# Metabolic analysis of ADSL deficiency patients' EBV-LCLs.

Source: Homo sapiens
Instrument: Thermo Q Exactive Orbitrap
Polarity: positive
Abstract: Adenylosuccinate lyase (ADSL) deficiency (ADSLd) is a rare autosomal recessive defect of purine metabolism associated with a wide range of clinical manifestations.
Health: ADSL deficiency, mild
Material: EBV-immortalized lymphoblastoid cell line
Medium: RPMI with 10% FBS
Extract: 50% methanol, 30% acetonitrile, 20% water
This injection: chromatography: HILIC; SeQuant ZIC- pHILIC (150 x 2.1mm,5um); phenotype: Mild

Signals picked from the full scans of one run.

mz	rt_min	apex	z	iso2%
167.082	0.19	1.4e5	-	-
98.984	0.21	3.1e5	-	-
173.081	0.38	7.8e4	-	-
102.068	0.49	9.7e4	-	-
98.984	0.68	3.3e5	-	-
167.082	0.68	1.2e5	-	-
233.915	0.83	1.9e5	-	-
139.050	0.83	1.3e5	-	-
241.144	0.87	7.3e4	-	-
103.955	0.98	1.2e5	-	-
147.984	1.02	7.9e4	-	-
235.913	1.10	1.8e5	-	-
101.075	1.13	7.8e4	-	-
167.082	1.17	1.1e5	-	-
212.085	1.19	1.5e5	-	-
212.087	1.19	1.5e5	-	-
342.202	1.19	9.6e4	-	-
771.514	1.21	1.1e5	-	-
816.574	1.23	6.9e5	1	-
577.518	1.23	3.9e5	1	-
629.550	1.23	3.2e5	-	-
844.604	1.23	2.5e5	-	-
887.563	1.23	2.1e5	-	-
889.579	1.23	1.9e5	-	-
852.562	1.23	1.2e5	-	-
620.404	1.23	1.1e5	-	-
812.543	1.25	5.9e5	1	-
854.574	1.25	3.9e5	-	-
532.351	1.25	3.8e5	-	-
576.378	1.25	2.7e5	-	-
548.346	1.25	2.4e5	-	-
603.534	1.25	2.4e5	-	-
336.311	1.25	2.1e5	-	-
492.323	1.25	1.6e5	-	-
774.543	1.27	8.6e5	1	-
760.511	1.27	8.3e5	-	-
818.606	1.27	7.2e5	1	-
780.586	1.27	5.9e5	-	-
460.293	1.27	5.3e5	-	-
488.325	1.27	4.5e5	-	-
627.534	1.27	4.2e5	-	-
496.421	1.27	3.9e5	-	-
444.299	1.27	3.8e5	-	-
741.526	1.27	3.6e5	-	-
804.553	1.27	3.5e5	-	-
674.462	1.27	3.5e5	-	-
810.680	1.27	3.3e5	-	-
878.573	1.27	3.1e5	-	-
592.372	1.27	2.5e5	-	-
540.447	1.27	2.5e5	-	-
87.622	1.27	1.7e5	-	-
862.628	1.29	8.3e5	1	-
663.453	1.29	8.2e5	-	-
754.571	1.29	7.4e5	1	-
538.520	1.29	6.9e5	1	-
610.184	1.29	6.3e5	1	-
575.488	1.29	4.9e5	-	-
504.320	1.29	4.6e5	-	-
822.599	1.29	4.5e5	1	-
824.650	1.29	4.0e5	-	-
416.268	1.29	3.1e5	-	-
802.666	1.29	3.0e5	-	-
190.145	1.29	2.7e5	-	-
782.605	1.29	2.3e5	-	-
90.066	1.29	1.5e5	-	-
787.529	1.29	1.5e5	-	-
90.290	1.29	1.3e5	-	-
842.660	1.31	8.4e5	-	-
822.635	1.31	8.4e5	1	-
562.325	1.31	7.6e5	-	-
860.614	1.31	7.4e5	1	-
742.537	1.31	7.1e5	1	-
87.511	1.31	5.5e5	-	-
694.404	1.31	5.5e5	-	-
87.623	1.31	5.4e5	-	-
728.557	1.31	4.3e5	-	-
826.629	1.31	4.1e5	1	-
820.584	1.31	3.5e5	-	-
190.050	1.31	3.4e5	-	-
749.618	1.31	2.5e5	-	-
82.951	1.31	1.1e5	-	-
650.376	1.33	8.3e5	1	-
690.542	1.33	7.8e5	1	-
764.522	1.33	6.8e5	1	-
81.618	1.33	6.7e5	-	-
518.299	1.33	6.7e5	-	-
740.521	1.33	6.6e5	-	-
690.506	1.33	6.0e5	1	-
84.285	1.33	5.9e5	-	-
78.504	1.33	5.6e5	-	-
742.573	1.33	5.5e5	1	-
800.650	1.33	5.4e5	1	-
81.506	1.33	5.4e5	-	-
87.509	1.33	5.3e5	-	-
824.613	1.33	4.9e5	-	-
81.504	1.33	4.7e5	-	-
84.283	1.33	4.6e5	-	-
512.416	1.33	4.6e5	-	-
722.509	1.33	3.3e5	-	-
84.732	1.33	2.3e5	-	-
